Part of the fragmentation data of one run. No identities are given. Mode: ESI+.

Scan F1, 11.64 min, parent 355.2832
mz | abundance
355.283 | 100.0
355.236 | 10.0

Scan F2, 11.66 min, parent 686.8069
mz | abundance
686.805 | 100.0
447.296 | 11.5
679.464 | 10.4
621.420 | 9.5
409.268 | 9.1
438.291 | 8.8
467.312 | 8.0
505.334 | 7.5
117.091 | 7.2
496.333 | 7.1
563.372 | 6.1
380.250 | 6.0
389.257 | 5.6
175.132 | 4.7
525.352 | 4.6
313.199 | 4.6
186.125 | 4.3
525.851 | 4.2
554.374 | 4.2
680.468 | 4.2
467.814 | 4.1
409.771 | 3.7
438.788 | 3.6
564.379 | 3.1
371.239 | 3.1
496.833 | 3.1
115.075 | 3.0
380.747 | 2.8

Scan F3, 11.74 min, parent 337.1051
mz | abundance
337.105 | 100.0
335.181 | 16.5
115.963 | 8.3
157.016 | 4.9
105.032 | 3.7

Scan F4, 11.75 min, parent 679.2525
mz | abundance
365.138 | 100.0
337.104 | 48.9
366.137 | 18.3
338.108 | 9.8
367.141 | 6.5
409.266 | 4.6
117.093 | 3.7
505.335 | 3.7
447.295 | 3.3
554.377 | 2.8
563.378 | 2.7
380.748 | 2.5
438.287 | 2.5
438.785 | 2.5

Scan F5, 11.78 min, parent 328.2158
mz | abundance
233.900 | 100.0
238.879 | 54.4
228.894 | 53.2
261.894 | 48.5
251.910 | 46.0
116.972 | 44.2
235.896 | 41.4
210.883 | 31.9
243.885 | 27.5
263.889 | 26.2
220.870 | 24.9
279.907 | 24.1
253.906 | 23.8
256.890 | 23.2
240.875 | 23.0
115.963 | 20.9
230.868 | 20.0
230.890 | 19.5
258.885 | 19.3
215.890 | 17.4
212.879 | 16.7
222.865 | 16.6
245.881 | 14.5
192.873 | 14.3
118.968 | 14.0
262.894 | 13.4
217.884 | 11.5
117.962 | 10.8

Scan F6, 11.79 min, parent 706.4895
mz | abundance
706.488 | 100.0
365.136 | 41.7
467.311 | 10.6
366.141 | 8.9
447.290 | 8.5
175.132 | 8.3
679.458 | 8.0
438.289 | 7.8
389.251 | 6.5
117.091 | 6.3
380.748 | 6.1
496.331 | 5.8
505.337 | 5.3
380.244 | 4.9
563.378 | 4.8
438.790 | 4.8
409.268 | 4.6
554.378 | 4.4
680.470 | 4.0
467.807 | 4.0
525.859 | 3.9
506.344 | 3.8
496.835 | 3.7
99.080 | 3.7
621.412 | 3.5
525.356 | 3.2
351.227 | 3.0
371.237 | 2.9

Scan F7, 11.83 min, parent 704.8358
mz | abundance
365.136 | 100.0
447.291 | 44.6
117.091 | 40.9
380.245 | 40.5
438.290 | 37.0
621.421 | 31.9
505.334 | 31.7
679.464 | 29.6
467.310 | 29.4
409.266 | 28.5
496.331 | 28.3
563.374 | 27.1
525.352 | 25.9
389.251 | 23.0
175.130 | 20.5
496.835 | 19.5
409.769 | 18.2
157.102 | 17.0
366.137 | 16.6
438.793 | 16.4
525.853 | 16.4
157.121 | 16.1
467.810 | 15.5
351.221 | 15.5
371.237 | 14.1
186.122 | 14.0
380.748 | 13.9
331.210 | 13.1

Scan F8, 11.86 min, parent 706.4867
mz | abundance
706.489 | 100.0
365.136 | 18.1
447.295 | 9.5
438.289 | 7.6
621.419 | 7.0
679.460 | 6.5
409.268 | 6.1
467.311 | 5.9
389.250 | 5.7
505.337 | 5.2
525.354 | 5.0
380.247 | 4.9
438.792 | 4.6
563.375 | 4.5
175.134 | 4.5
496.831 | 4.0
496.329 | 3.8
117.091 | 3.7
366.142 | 3.5
409.771 | 3.3
351.226 | 3.3
467.815 | 3.0
680.465 | 2.9
525.856 | 2.8
233.175 | 2.5
313.200 | 2.3
331.205 | 2.2
564.379 | 2.1

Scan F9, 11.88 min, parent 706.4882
mz | abundance
706.487 | 100.0
365.138 | 21.0
438.289 | 8.8
467.310 | 8.6
389.248 | 7.3
505.338 | 7.2
447.294 | 6.6
409.266 | 6.5
621.419 | 5.6
563.376 | 5.2
496.334 | 5.2
380.250 | 5.1
679.461 | 5.1
117.091 | 4.9
438.793 | 4.4
525.352 | 4.3
409.768 | 3.8
366.142 | 3.8
467.810 | 3.7
496.836 | 3.1
680.466 | 3.1
380.750 | 2.9
175.132 | 2.9
186.123 | 2.6
371.240 | 2.6
157.103 | 2.6
554.372 | 2.6
157.122 | 2.5

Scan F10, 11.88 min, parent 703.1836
mz | abundance
365.138 | 100.0
447.292 | 91.4
438.291 | 84.2
467.313 | 83.0
679.465 | 81.9
389.252 | 81.0
621.421 | 74.6
496.328 | 72.0
409.269 | 70.9
380.248 | 64.7
505.338 | 63.0
563.382 | 57.9
175.134 | 53.4
438.788 | 45.5
371.241 | 43.1
409.767 | 41.9
525.353 | 41.7
554.376 | 41.5
117.090 | 38.4
233.173 | 36.0
186.121 | 35.7
496.832 | 35.4
622.423 | 35.4
680.471 | 35.0
331.212 | 33.9
351.227 | 33.9
467.809 | 31.6
429.286 | 31.2

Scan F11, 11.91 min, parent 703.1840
mz | abundance
496.330 | 100.0
409.267 | 97.1
438.291 | 96.7
679.460 | 96.0
365.136 | 81.6
505.337 | 80.0
467.309 | 76.7
389.250 | 72.0
175.134 | 71.6
447.293 | 68.0
621.418 | 67.1
380.248 | 63.9
117.091 | 53.9
563.380 | 53.2
351.223 | 50.1
186.125 | 46.4
525.352 | 43.9
233.176 | 40.4
438.792 | 36.2
554.373 | 34.5
467.815 | 33.6
583.390 | 31.3
331.211 | 30.7
496.830 | 29.6
313.200 | 28.9
380.748 | 27.8
680.464 | 27.6
409.761 | 27.5

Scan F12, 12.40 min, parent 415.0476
mz | abundance
149.060 | 100.0
105.033 | 37.1
283.026 | 30.8
238.999 | 25.2
150.984 | 14.1
212.983 | 12.1
150.064 | 9.9
168.994 | 6.7
177.000 | 5.6
265.014 | 5.4
284.028 | 5.2
230.997 | 4.6
194.973 | 4.2
195.009 | 3.5
220.988 | 3.4
257.010 | 2.9
240.000 | 2.6
266.910 | 2.5
343.031 | 2.3
248.900 | 2.1

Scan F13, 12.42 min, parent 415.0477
mz | abundance
149.060 | 100.0
105.034 | 37.8
283.026 | 22.9
239.000 | 18.8
212.984 | 11.5
150.984 | 10.9
150.063 | 10.2
195.008 | 6.2
265.012 | 5.4
220.992 | 4.8
230.997 | 4.8
106.039 | 4.4
284.031 | 4.1
168.995 | 4.0
194.973 | 3.8
257.008 | 3.4
177.001 | 3.3
343.023 | 2.6
197.009 | 2.6
81.034 | 2.4
240.005 | 2.3

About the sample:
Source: Homo sapiens
MS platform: maXis
Preparation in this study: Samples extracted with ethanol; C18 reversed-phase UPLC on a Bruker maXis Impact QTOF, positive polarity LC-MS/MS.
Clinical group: healthy late preterm infant
Material: oral cavity swab
Method: C18 RP-UPLC maXis Impact positive mode
Tags: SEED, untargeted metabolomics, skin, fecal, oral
